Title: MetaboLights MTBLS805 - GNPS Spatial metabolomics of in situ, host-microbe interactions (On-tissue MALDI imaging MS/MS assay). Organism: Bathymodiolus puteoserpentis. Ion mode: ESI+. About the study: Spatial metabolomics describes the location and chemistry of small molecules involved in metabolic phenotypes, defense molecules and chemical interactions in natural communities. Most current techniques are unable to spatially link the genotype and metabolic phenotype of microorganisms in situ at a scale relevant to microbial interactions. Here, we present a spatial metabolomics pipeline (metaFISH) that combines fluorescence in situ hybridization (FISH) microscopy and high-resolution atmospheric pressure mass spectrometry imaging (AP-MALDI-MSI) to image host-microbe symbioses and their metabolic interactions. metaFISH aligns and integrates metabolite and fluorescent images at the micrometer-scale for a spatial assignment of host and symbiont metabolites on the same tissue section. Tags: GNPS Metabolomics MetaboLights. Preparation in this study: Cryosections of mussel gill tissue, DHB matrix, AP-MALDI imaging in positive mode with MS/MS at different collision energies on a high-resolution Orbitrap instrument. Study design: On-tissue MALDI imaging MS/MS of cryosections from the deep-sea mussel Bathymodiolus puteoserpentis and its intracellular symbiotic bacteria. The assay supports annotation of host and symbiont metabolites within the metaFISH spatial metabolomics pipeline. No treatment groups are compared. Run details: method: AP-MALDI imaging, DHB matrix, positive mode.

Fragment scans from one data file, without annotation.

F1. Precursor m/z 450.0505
[105.069, 58]; [159.005, 1000]; [160.009, 106]; [177.016, 70]; [295.021, 75]; [296.024, 69]; [313.031, 215]; [434.387, 57]; [445.093, 54]; [450.049, 81]

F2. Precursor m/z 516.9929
[104.108, 627]; [146.982, 115]; [212.827, 104]; [295.122, 92]; [311.257, 123]; [455.670, 92]; [457.232, 1000]; [458.235, 142]; [491.195, 92]; [511.939, 91]

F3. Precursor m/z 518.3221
[104.108, 622]; [146.982, 83]; [293.073, 50]; [309.944, 54]; [313.273, 198]; [435.686, 56]; [450.940, 54]; [459.247, 1000]; [460.251, 99]; [518.321, 917]

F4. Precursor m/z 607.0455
[130.968, 40]; [198.998, 45]; [238.273, 57]; [292.161, 41]; [335.013, 48]; [447.092, 40]; [471.029, 404]; [538.164, 39]; [568.318, 41]; [607.045, 1000]

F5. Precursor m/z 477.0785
[148.086, 548]; [271.959, 557]; [272.260, 484]; [273.714, 514]; [298.934, 484]; [324.893, 495]; [327.047, 767]; [458.104, 563]; [466.824, 550]; [477.078, 1000]

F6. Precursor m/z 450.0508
[159.006, 1000]; [160.009, 55]; [177.016, 110]; [295.021, 257]; [313.031, 487]; [314.035, 132]; [450.051, 252]

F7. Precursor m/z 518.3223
[104.108, 800]; [146.982, 164]; [228.965, 38]; [233.953, 38]; [325.259, 37]; [349.382, 37]; [374.069, 40]; [458.235, 137]; [459.247, 889]; [518.320, 1000]

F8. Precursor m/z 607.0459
[113.947, 69]; [125.930, 85]; [198.998, 132]; [238.259, 101]; [311.125, 78]; [335.013, 936]; [456.986, 69]; [471.029, 899]; [587.286, 80]; [607.045, 1000]

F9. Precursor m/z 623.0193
[213.964, 109]; [214.971, 133]; [238.137, 58]; [349.979, 53]; [350.987, 1000]; [379.998, 41]; [485.994, 48]; [487.003, 712]; [623.018, 561]

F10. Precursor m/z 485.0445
[198.998, 615]; [213.013, 321]; [276.266, 75]; [278.348, 70]; [335.013, 701]; [335.738, 72]; [349.029, 688]; [359.089, 71]; [480.457, 69]; [485.044, 1000]

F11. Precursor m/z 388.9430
[127.932, 211]; [134.035, 210]; [137.879, 211]; [238.013, 241]; [238.728, 226]; [239.010, 1000]; [252.927, 322]; [263.801, 213]; [349.990, 234]; [351.147, 219]

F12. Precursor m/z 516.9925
[104.108, 850]; [146.982, 418]; [147.820, 46]; [152.131, 46]; [303.368, 47]; [311.258, 197]; [380.976, 72]; [457.232, 1000]; [458.235, 274]; [486.523, 47]

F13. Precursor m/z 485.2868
[120.139, 88]; [198.998, 374]; [213.013, 245]; [277.805, 71]; [335.013, 572]; [349.029, 840]; [358.090, 71]; [367.888, 72]; [419.242, 73]; [485.286, 1000]

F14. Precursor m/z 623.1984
[134.902, 63]; [170.046, 56]; [214.971, 59]; [238.130, 81]; [329.046, 56]; [350.987, 1000]; [476.238, 57]; [487.002, 761]; [526.574, 56]; [543.466, 59]

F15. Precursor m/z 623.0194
[107.037, 46]; [214.971, 300]; [238.131, 65]; [336.016, 55]; [349.980, 56]; [350.987, 1000]; [351.991, 45]; [487.002, 490]; [491.168, 62]; [623.018, 461]

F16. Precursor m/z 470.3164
[197.990, 252]; [198.998, 733]; [215.775, 41]; [334.005, 154]; [335.013, 1000]; [470.316, 804]

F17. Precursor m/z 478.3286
[206.055, 30]; [248.096, 26]; [255.997, 25]; [272.928, 26]; [396.743, 28]; [398.099, 24]; [404.193, 24]; [419.255, 35]; [421.924, 23]; [478.329, 1000]

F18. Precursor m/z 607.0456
[198.998, 135]; [238.257, 41]; [280.091, 33]; [297.685, 31]; [315.766, 38]; [335.013, 298]; [471.029, 527]; [472.985, 34]; [491.161, 38]; [607.045, 1000]

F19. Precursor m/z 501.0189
[118.843, 75]; [214.972, 301]; [228.987, 76]; [299.944, 80]; [350.987, 631]; [365.003, 1000]; [368.709, 74]; [396.943, 73]; [483.067, 73]; [501.018, 735]

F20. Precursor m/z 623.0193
[214.972, 227]; [238.151, 46]; [350.987, 1000]; [351.990, 45]; [487.003, 498]; [623.018, 182]

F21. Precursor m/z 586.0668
[159.006, 481]; [295.021, 205]; [312.262, 141]; [313.031, 217]; [418.423, 134]; [449.047, 1000]; [450.050, 480]; [527.251, 140]; [555.660, 148]; [586.066, 727]

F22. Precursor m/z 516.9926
[104.108, 566]; [146.982, 279]; [230.946, 56]; [311.257, 70]; [354.167, 45]; [457.232, 1000]; [458.235, 73]

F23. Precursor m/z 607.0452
[198.998, 419]; [212.819, 66]; [238.260, 101]; [335.013, 1000]; [336.016, 72]; [471.029, 388]; [491.202, 83]; [524.871, 72]; [604.510, 73]; [607.044, 283]

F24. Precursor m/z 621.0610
[124.079, 64]; [229.853, 68]; [238.155, 89]; [335.013, 99]; [349.029, 110]; [471.029, 95]; [485.044, 352]; [485.995, 80]; [542.103, 68]; [621.060, 1000]

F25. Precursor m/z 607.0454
[106.890, 28]; [198.998, 120]; [238.257, 37]; [238.260, 32]; [335.013, 191]; [470.020, 29]; [471.029, 365]; [474.474, 32]; [495.430, 28]; [607.045, 1000]

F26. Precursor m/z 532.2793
[104.108, 547]; [245.839, 53]; [255.149, 52]; [296.833, 55]; [314.384, 51]; [326.743, 57]; [397.842, 53]; [454.410, 50]; [473.205, 308]; [532.279, 1000]

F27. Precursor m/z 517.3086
[104.108, 917]; [146.982, 412]; [230.945, 121]; [311.257, 227]; [380.976, 82]; [457.231, 1000]; [458.235, 337]; [459.247, 579]; [491.165, 69]; [517.308, 306]

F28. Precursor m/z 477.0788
[111.013, 626]; [132.049, 689]; [144.110, 642]; [173.021, 926]; [286.142, 654]; [373.287, 713]; [377.946, 659]; [389.850, 665]; [397.795, 620]; [417.238, 1000]

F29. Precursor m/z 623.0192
[238.134, 51]; [350.987, 346]; [400.678, 57]; [436.277, 48]; [456.065, 47]; [487.003, 448]; [488.006, 54]; [535.191, 46]; [566.187, 53]; [623.018, 1000]

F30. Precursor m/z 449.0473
[159.006, 1000]; [177.016, 78]; [225.195, 68]; [295.021, 283]; [312.023, 102]; [313.031, 877]; [331.942, 67]; [344.930, 64]; [387.189, 66]; [449.047, 688]

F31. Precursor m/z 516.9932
[104.108, 570]; [146.982, 527]; [193.916, 71]; [249.755, 73]; [311.257, 158]; [380.976, 77]; [457.232, 1000]; [458.235, 120]; [474.770, 80]; [512.803, 94]

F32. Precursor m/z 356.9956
[157.955, 66]; [162.870, 62]; [194.069, 64]; [219.972, 120]; [220.980, 1000]; [221.018, 122]; [320.237, 71]; [340.243, 63]; [350.009, 65]; [356.995, 319]

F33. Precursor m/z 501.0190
[214.972, 133]; [311.918, 71]; [350.987, 312]; [362.694, 71]; [365.003, 676]; [411.319, 64]; [440.268, 66]; [484.389, 71]; [497.923, 66]; [501.018, 1000]

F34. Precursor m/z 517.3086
[104.108, 1000]; [146.982, 79]; [184.073, 69]; [366.961, 76]; [380.976, 168]; [457.232, 675]; [458.235, 316]; [459.247, 506]; [491.157, 67]; [517.308, 269]

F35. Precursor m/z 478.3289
[102.913, 29]; [121.848, 28]; [201.976, 29]; [206.055, 136]; [206.940, 29]; [439.279, 32]; [450.872, 30]; [471.433, 34]; [473.676, 30]; [478.328, 1000]

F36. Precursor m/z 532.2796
[104.108, 232]; [162.956, 86]; [323.278, 61]; [356.995, 71]; [418.740, 56]; [432.910, 57]; [473.205, 362]; [491.151, 61]; [518.696, 67]; [532.279, 1000]

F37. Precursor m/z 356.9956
[146.034, 65]; [219.972, 284]; [220.980, 1000]; [239.140, 66]; [279.922, 67]; [282.291, 65]; [289.979, 73]; [322.325, 69]; [349.657, 69]; [356.995, 332]

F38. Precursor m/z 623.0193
[173.083, 52]; [214.972, 273]; [238.151, 84]; [350.987, 1000]; [375.133, 56]; [436.286, 52]; [465.997, 57]; [487.003, 449]; [535.566, 59]; [623.019, 393]

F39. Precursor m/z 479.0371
[116.869, 470]; [136.958, 474]; [163.016, 492]; [206.055, 1000]; [314.030, 492]; [332.866, 434]; [373.162, 470]; [419.255, 593]; [428.734, 473]; [479.036, 684]

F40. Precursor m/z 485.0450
[153.167, 58]; [198.998, 80]; [312.144, 61]; [335.013, 225]; [335.360, 74]; [336.101, 65]; [349.029, 488]; [395.799, 58]; [434.259, 57]; [485.045, 1000]

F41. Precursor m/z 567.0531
[215.194, 75]; [215.912, 73]; [295.021, 305]; [397.219, 78]; [431.036, 1000]; [448.170, 73]; [523.161, 83]; [552.711, 74]; [563.922, 79]; [567.052, 729]

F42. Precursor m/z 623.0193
[214.972, 60]; [238.133, 57]; [350.987, 444]; [438.855, 48]; [487.003, 681]; [488.006, 57]; [559.314, 47]; [607.992, 48]; [621.163, 52]; [623.019, 1000]

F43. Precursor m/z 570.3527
[104.108, 216]; [146.982, 196]; [162.150, 69]; [167.121, 59]; [288.852, 60]; [355.815, 75]; [440.176, 65]; [511.278, 334]; [542.123, 68]; [570.352, 1000]

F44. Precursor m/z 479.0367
[125.000, 217]; [163.016, 213]; [178.225, 185]; [184.074, 216]; [206.055, 367]; [222.131, 191]; [224.139, 185]; [303.179, 189]; [419.254, 1000]; [479.036, 329]

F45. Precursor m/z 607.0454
[238.258, 100]; [335.013, 384]; [345.211, 70]; [362.808, 71]; [471.029, 298]; [491.137, 77]; [495.541, 73]; [528.064, 79]; [539.507, 68]; [607.045, 1000]

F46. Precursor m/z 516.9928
[104.108, 1000]; [165.865, 110]; [204.796, 109]; [261.747, 133]; [328.110, 114]; [386.318, 105]; [457.231, 990]; [478.206, 120]; [487.734, 114]; [496.121, 115]

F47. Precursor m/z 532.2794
[104.108, 226]; [140.081, 60]; [159.096, 70]; [214.228, 60]; [219.846, 61]; [226.215, 62]; [473.205, 289]; [479.518, 60]; [484.860, 60]; [532.279, 1000]

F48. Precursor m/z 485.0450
[198.998, 274]; [213.013, 104]; [335.013, 359]; [348.971, 67]; [349.029, 482]; [388.239, 59]; [420.929, 65]; [431.389, 64]; [438.860, 64]; [485.045, 1000]

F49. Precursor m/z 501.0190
[111.981, 46]; [214.972, 183]; [228.987, 162]; [262.812, 43]; [350.987, 365]; [354.834, 44]; [363.995, 55]; [365.003, 714]; [366.006, 49]; [501.019, 1000]

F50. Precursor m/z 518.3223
[104.108, 438]; [146.982, 26]; [184.073, 29]; [300.314, 22]; [449.544, 21]; [458.236, 32]; [459.247, 497]; [479.820, 22]; [483.233, 22]; [518.321, 1000]

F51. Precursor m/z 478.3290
[128.056, 36]; [151.996, 34]; [206.055, 55]; [231.800, 36]; [285.829, 36]; [340.741, 35]; [404.242, 34]; [409.060, 35]; [435.409, 34]; [478.328, 1000]

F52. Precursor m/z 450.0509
[159.006, 1000]; [160.009, 50]; [177.016, 105]; [282.780, 41]; [295.021, 247]; [296.024, 116]; [313.031, 599]; [314.035, 183]; [450.051, 312]

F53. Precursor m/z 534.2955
[104.108, 1000]; [212.888, 42]; [294.051, 42]; [466.142, 45]; [472.323, 42]; [474.209, 55]; [475.221, 569]; [491.663, 41]; [502.265, 42]; [534.295, 745]

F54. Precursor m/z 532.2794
[104.108, 296]; [162.956, 53]; [356.995, 87]; [394.094, 53]; [473.205, 232]; [474.874, 53]; [477.753, 51]; [503.709, 57]; [511.502, 53]; [532.279, 1000]

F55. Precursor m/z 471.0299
[198.998, 439]; [335.013, 1000]; [336.017, 80]; [471.029, 645]

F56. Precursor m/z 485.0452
[177.135, 49]; [185.112, 53]; [198.998, 221]; [213.013, 76]; [335.013, 208]; [349.029, 364]; [434.855, 59]; [435.352, 64]; [449.102, 60]; [485.044, 1000]

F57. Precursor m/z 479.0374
[107.004, 474]; [137.081, 490]; [173.021, 482]; [257.882, 461]; [271.232, 511]; [325.206, 458]; [393.180, 511]; [450.876, 541]; [460.835, 509]; [479.037, 1000]

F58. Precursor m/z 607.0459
[197.990, 56]; [198.998, 510]; [238.267, 60]; [335.013, 1000]; [425.406, 44]; [470.022, 62]; [471.029, 350]; [523.821, 45]; [607.044, 76]

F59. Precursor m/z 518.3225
[104.108, 548]; [146.982, 65]; [259.718, 32]; [262.222, 33]; [426.047, 36]; [442.842, 37]; [458.235, 47]; [459.247, 561]; [493.227, 35]; [518.320, 1000]

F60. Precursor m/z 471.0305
[198.998, 1000]; [200.001, 60]; [335.013, 791]; [471.029, 127]

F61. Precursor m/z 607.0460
[197.990, 75]; [198.998, 458]; [238.261, 82]; [238.264, 68]; [334.006, 70]; [335.013, 1000]; [471.029, 551]; [492.952, 59]; [573.083, 56]; [607.045, 377]

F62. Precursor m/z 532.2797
[104.108, 316]; [112.011, 47]; [205.130, 43]; [386.460, 47]; [387.891, 44]; [394.364, 42]; [451.924, 43]; [473.206, 199]; [523.212, 46]; [532.279, 1000]

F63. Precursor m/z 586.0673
[159.006, 355]; [191.030, 80]; [263.261, 87]; [295.021, 299]; [313.031, 532]; [407.320, 82]; [449.047, 1000]; [450.050, 477]; [513.114, 83]; [586.067, 655]

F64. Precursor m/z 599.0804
[142.824, 76]; [159.006, 335]; [173.022, 119]; [327.047, 102]; [359.021, 71]; [449.047, 82]; [463.064, 427]; [517.410, 69]; [538.824, 67]; [599.080, 1000]

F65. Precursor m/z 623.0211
[230.046, 53]; [238.142, 48]; [238.145, 58]; [344.877, 50]; [350.987, 349]; [380.788, 51]; [487.003, 645]; [496.482, 47]; [584.870, 45]; [623.019, 1000]

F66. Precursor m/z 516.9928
[104.108, 812]; [146.982, 388]; [230.946, 44]; [311.258, 311]; [380.977, 73]; [457.232, 1000]; [458.235, 191]; [483.298, 41]

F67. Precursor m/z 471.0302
[197.990, 66]; [198.998, 660]; [335.013, 1000]; [471.029, 260]

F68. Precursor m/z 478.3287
[125.000, 37]; [164.006, 31]; [166.103, 30]; [206.055, 72]; [259.751, 32]; [277.915, 30]; [330.003, 40]; [419.255, 68]; [447.433, 34]; [478.328, 1000]

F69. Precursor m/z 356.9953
[140.069, 70]; [219.972, 122]; [220.980, 1000]; [233.007, 69]; [273.066, 70]; [291.050, 75]; [339.047, 82]; [340.828, 70]; [347.282, 68]; [356.995, 349]

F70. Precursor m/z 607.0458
[197.990, 79]; [198.998, 580]; [238.289, 49]; [291.357, 42]; [335.013, 1000]; [424.149, 41]; [470.021, 58]; [471.029, 807]; [500.739, 43]; [607.045, 539]

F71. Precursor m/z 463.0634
[103.953, 36]; [159.006, 181]; [170.072, 37]; [173.021, 168]; [271.731, 36]; [301.085, 37]; [313.031, 128]; [327.047, 226]; [395.410, 35]; [463.063, 1000]

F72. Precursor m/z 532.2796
[104.108, 387]; [162.956, 66]; [202.761, 50]; [272.191, 49]; [348.975, 48]; [367.942, 47]; [407.685, 54]; [465.427, 51]; [473.206, 340]; [532.279, 1000]

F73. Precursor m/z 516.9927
[101.111, 44]; [104.108, 817]; [146.982, 349]; [267.042, 45]; [311.258, 186]; [339.946, 43]; [380.976, 55]; [457.232, 1000]; [458.235, 154]; [516.992, 198]

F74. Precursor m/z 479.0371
[102.009, 276]; [122.077, 262]; [125.000, 536]; [163.016, 335]; [168.079, 385]; [206.055, 1000]; [206.834, 267]; [341.261, 310]; [343.117, 264]; [419.254, 461]

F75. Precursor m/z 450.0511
[159.006, 1000]; [160.009, 127]; [177.016, 115]; [295.021, 187]; [313.031, 417]; [314.035, 144]; [450.051, 142]

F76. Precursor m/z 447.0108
[159.005, 94]; [174.979, 128]; [176.008, 77]; [310.044, 84]; [310.995, 1000]; [312.023, 137]; [327.900, 64]; [391.083, 66]; [422.442, 97]; [447.010, 491]

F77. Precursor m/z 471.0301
[198.998, 846]; [335.013, 1000]; [336.016, 71]; [425.760, 40]; [471.029, 705]

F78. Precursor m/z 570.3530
[104.108, 217]; [191.809, 57]; [300.054, 59]; [331.791, 57]; [427.426, 62]; [506.271, 57]; [511.278, 324]; [557.407, 66]; [559.908, 58]; [570.352, 1000]

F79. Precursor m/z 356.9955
[176.992, 71]; [177.139, 76]; [203.787, 75]; [219.972, 126]; [220.980, 1000]; [234.954, 70]; [293.823, 68]; [301.083, 95]; [347.072, 69]; [356.995, 450]

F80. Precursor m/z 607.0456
[197.990, 73]; [198.998, 478]; [238.288, 46]; [334.006, 56]; [335.013, 1000]; [471.029, 523]; [586.137, 43]; [596.308, 46]; [597.324, 43]; [607.044, 203]

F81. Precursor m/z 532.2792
[104.108, 447]; [334.183, 59]; [356.412, 58]; [418.752, 58]; [457.842, 63]; [473.206, 392]; [479.544, 63]; [487.357, 62]; [519.436, 70]; [532.279, 1000]

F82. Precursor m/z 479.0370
[165.894, 244]; [206.055, 542]; [292.762, 260]; [381.013, 243]; [402.067, 279]; [402.697, 267]; [425.347, 256]; [465.727, 256]; [477.068, 262]; [479.036, 1000]

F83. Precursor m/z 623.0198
[214.972, 205]; [238.155, 87]; [291.775, 68]; [349.029, 64]; [350.987, 1000]; [372.842, 61]; [472.032, 64]; [487.003, 655]; [491.131, 90]; [623.019, 999]

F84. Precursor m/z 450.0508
[121.080, 77]; [159.006, 1000]; [160.009, 91]; [177.016, 104]; [295.021, 293]; [313.032, 917]; [314.035, 292]; [426.958, 70]; [429.356, 69]; [450.051, 311]

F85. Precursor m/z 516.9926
[104.108, 777]; [142.835, 122]; [146.982, 159]; [316.141, 113]; [380.977, 432]; [397.311, 112]; [457.232, 1000]; [458.236, 148]; [461.434, 111]; [516.992, 437]

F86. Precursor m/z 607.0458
[198.998, 183]; [238.269, 39]; [335.013, 939]; [471.029, 847]; [472.033, 51]; [607.045, 1000]

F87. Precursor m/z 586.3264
[103.136, 144]; [104.108, 233]; [159.005, 491]; [244.822, 124]; [261.010, 122]; [313.031, 130]; [450.051, 1000]; [527.252, 162]; [547.017, 134]; [586.325, 401]

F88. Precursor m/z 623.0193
[213.964, 66]; [214.972, 345]; [238.155, 50]; [238.158, 47]; [335.013, 69]; [349.980, 53]; [350.987, 1000]; [487.003, 268]; [579.087, 43]; [623.018, 185]

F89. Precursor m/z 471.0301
[197.990, 116]; [198.998, 686]; [335.013, 1000]; [471.029, 247]

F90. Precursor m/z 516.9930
[104.108, 553]; [146.982, 105]; [150.839, 113]; [293.160, 111]; [431.174, 117]; [436.065, 107]; [457.232, 1000]; [458.234, 114]; [487.501, 115]; [516.993, 171]

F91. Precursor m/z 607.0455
[197.990, 103]; [198.998, 523]; [238.283, 73]; [258.044, 68]; [335.013, 1000]; [455.086, 75]; [471.029, 708]; [491.227, 73]; [549.663, 72]; [607.046, 648]

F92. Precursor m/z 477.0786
[106.041, 171]; [173.021, 238]; [231.003, 181]; [283.942, 179]; [325.338, 186]; [327.046, 236]; [397.467, 193]; [435.333, 168]; [456.967, 185]; [477.078, 1000]

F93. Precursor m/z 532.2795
[104.108, 424]; [162.956, 46]; [173.811, 47]; [264.258, 47]; [361.733, 47]; [388.477, 49]; [473.205, 199]; [473.227, 72]; [528.397, 45]; [532.279, 1000]

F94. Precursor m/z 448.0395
[122.917, 45]; [159.006, 1000]; [174.979, 63]; [176.008, 348]; [248.210, 44]; [295.021, 234]; [310.995, 292]; [312.024, 324]; [313.032, 517]; [448.039, 295]

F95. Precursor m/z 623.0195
[214.972, 68]; [238.168, 112]; [257.147, 68]; [322.201, 79]; [350.987, 1000]; [487.003, 829]; [488.576, 69]; [491.212, 78]; [620.403, 66]; [623.019, 744]

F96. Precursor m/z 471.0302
[198.998, 608]; [334.005, 84]; [335.013, 1000]; [336.017, 84]; [471.029, 856]

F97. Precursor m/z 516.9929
[104.108, 873]; [146.982, 319]; [311.258, 70]; [443.521, 40]; [457.231, 1000]; [458.235, 209]

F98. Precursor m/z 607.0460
[197.990, 56]; [198.998, 482]; [238.300, 43]; [335.013, 1000]; [416.362, 47]; [434.884, 43]; [454.273, 45]; [470.021, 50]; [471.029, 602]; [607.045, 507]

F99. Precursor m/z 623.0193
[155.078, 55]; [238.179, 66]; [350.987, 217]; [402.359, 58]; [461.745, 59]; [487.003, 398]; [491.183, 97]; [559.603, 59]; [597.453, 60]; [623.019, 1000]

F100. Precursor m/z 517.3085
[104.108, 865]; [146.982, 402]; [230.945, 80]; [366.961, 67]; [380.977, 100]; [457.231, 1000]; [458.235, 255]; [459.247, 299]; [475.547, 70]; [517.308, 577]
